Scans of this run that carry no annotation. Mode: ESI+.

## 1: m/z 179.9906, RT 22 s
peak_mz,Abundance
179.991,100
174.985,47
156.975,45
163.075,13
145.064,7

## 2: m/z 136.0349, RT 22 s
peak_mz,Abundance
122.019,100
113.019,40
136.035,29
99.003,19
91.054,11
97.007,10
117.990,8
119.049,5
104.009,3
126.955,2

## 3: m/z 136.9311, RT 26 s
peak_mz,Abundance
56.965,100
95.061,87
94.040,49
107.126,43
52.972,35

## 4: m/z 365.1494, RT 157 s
peak_mz,Abundance
265.086,100
119.049,63
120.057,41
91.054,15
146.036,13
145.028,10
365.148,7
247.075,6
189.952,4
90.092,4

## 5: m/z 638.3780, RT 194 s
peak_mz,Abundance
147.047,100
95.016,76
191.073,29
145.068,22
77.005,16
121.032,14
165.058,14
189.093,12
235.100,7
89.060,7

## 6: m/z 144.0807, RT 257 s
peak_mz,Abundance
122.019,100
144.081,87
84.960,73
121.966,41
102.970,20
97.007,12
120.981,9
62.929,6
56.965,5
103.955,4

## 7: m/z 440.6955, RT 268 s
peak_mz,Abundance
177.054,100
145.028,39
178.058,11
117.033,8
351.086,6
325.106,5
265.155,5
72.081,4
149.060,4
146.032,4

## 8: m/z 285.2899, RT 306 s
peak_mz,Abundance
240.232,100
285.289,53
183.175,5

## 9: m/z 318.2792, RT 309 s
peak_mz,Abundance
183.174,100
318.276,67
91.054,42
57.070,19
127.112,13
109.101,8
256.263,7
226.216,6
84.081,5
85.065,4

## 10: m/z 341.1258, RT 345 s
peak_mz,Abundance
341.126,100
198.052,98
144.081,13
166.063,7

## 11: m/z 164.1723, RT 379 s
peak_mz,Abundance
113.964,100
131.974,55
72.937,36
90.948,15
108.958,4
133.954,4
55.935,3
125.961,3
100.024,2

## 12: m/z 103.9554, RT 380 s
peak_mz,Abundance
60.081,100
58.066,75
62.929,24
97.008,18

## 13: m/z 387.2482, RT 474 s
peak_mz,Abundance
387.248,100
327.227,36
104.992,20
299.195,5
346.242,5
133.024,2
62.982,1
257.221,1
194.121,1
51.946,1

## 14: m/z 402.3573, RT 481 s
peak_mz,Abundance
402.357,100
385.359,67
273.234,7
385.312,5
287.743,3
311.311,2
66.985,2

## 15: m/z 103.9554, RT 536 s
peak_mz,Abundance
62.929,100
58.066,62
60.081,4

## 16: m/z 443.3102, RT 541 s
peak_mz,Abundance
327.227,100
161.055,53
443.310,48
102.935,6
54.021,5

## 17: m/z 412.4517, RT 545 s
peak_mz,Abundance
301.141,100
412.451,48
189.016,30
171.005,21
244.263,5

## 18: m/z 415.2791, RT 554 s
peak_mz,Abundance
104.992,100
415.279,94
119.085,86
355.257,10
74.942,6

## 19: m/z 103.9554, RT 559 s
peak_mz,Abundance
62.929,100
58.066,69
97.124,3

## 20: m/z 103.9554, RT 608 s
peak_mz,Abundance
62.929,100
58.066,20
89.268,6
55.326,5
57.135,5

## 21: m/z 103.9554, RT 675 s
peak_mz,Abundance
62.929,100
58.066,10

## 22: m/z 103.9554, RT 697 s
peak_mz,Abundance
62.929,100
58.066,17
66.028,3

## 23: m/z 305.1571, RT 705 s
peak_mz,Abundance
305.157,100
91.054,23
58.066,7
248.052,5

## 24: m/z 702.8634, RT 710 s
peak_mz,Abundance
226.951,100
158.964,63
90.977,61
362.927,13
294.938,3
635.910,2
318.893,2

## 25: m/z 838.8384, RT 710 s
peak_mz,Abundance
226.951,100
158.964,47
90.977,45
362.927,12
430.914,8
294.941,5
660.379,5
827.734,5
348.148,4
161.874,4

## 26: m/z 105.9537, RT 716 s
peak_mz,Abundance
97.008,100
64.928,83
78.997,14
99.003,8
60.987,6

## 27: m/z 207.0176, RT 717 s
peak_mz,Abundance
115.964,100
133.975,42
184.001,14
165.991,8
116.972,6
156.990,4

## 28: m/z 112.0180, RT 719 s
peak_mz,Abundance
70.942,100
89.002,66
88.952,58
98.007,36
106.963,14
88.004,8
71.940,6
97.010,4

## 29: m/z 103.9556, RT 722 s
peak_mz,Abundance
97.008,100
62.929,51
58.066,20
78.997,16
60.987,6
99.003,6

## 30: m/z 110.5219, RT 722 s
peak_mz,Abundance
87.004,100
77.999,16
88.004,12
72.937,6
96.009,5
90.948,5
97.009,4
108.958,2

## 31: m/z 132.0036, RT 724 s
peak_mz,Abundance
72.937,100
122.019,77
113.964,65
90.948,62
99.003,40
88.004,33
90.903,31
62.929,29
97.009,23
121.966,23

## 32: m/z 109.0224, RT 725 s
peak_mz,Abundance
67.935,100
87.004,50
86.006,43
72.937,11
90.948,7
68.943,6
77.999,5
77.001,5
96.009,5
85.946,5

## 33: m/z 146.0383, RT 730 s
peak_mz,Abundance
122.019,100
123.023,75
123.964,61
124.015,29
121.966,27
122.970,23
97.008,21
118.967,13
62.929,9
64.928,8

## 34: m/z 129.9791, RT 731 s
peak_mz,Abundance
87.004,100
113.964,31
97.008,22
88.953,15
96.009,9
77.999,8
70.942,8
111.968,7
120.023,5
86.006,5

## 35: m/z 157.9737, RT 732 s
peak_mz,Abundance
125.002,100
97.008,43
106.992,39
78.997,9
111.968,5
134.972,4
116.961,4
102.091,3
128.951,3
129.979,2

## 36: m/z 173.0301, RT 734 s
peak_mz,Abundance
150.014,100
122.019,64
149.941,21
132.003,15
99.003,13
131.974,9
90.903,8
149.985,6
167.951,5
125.961,4

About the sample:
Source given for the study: environmental samples
Acquired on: Q Exactive
Method: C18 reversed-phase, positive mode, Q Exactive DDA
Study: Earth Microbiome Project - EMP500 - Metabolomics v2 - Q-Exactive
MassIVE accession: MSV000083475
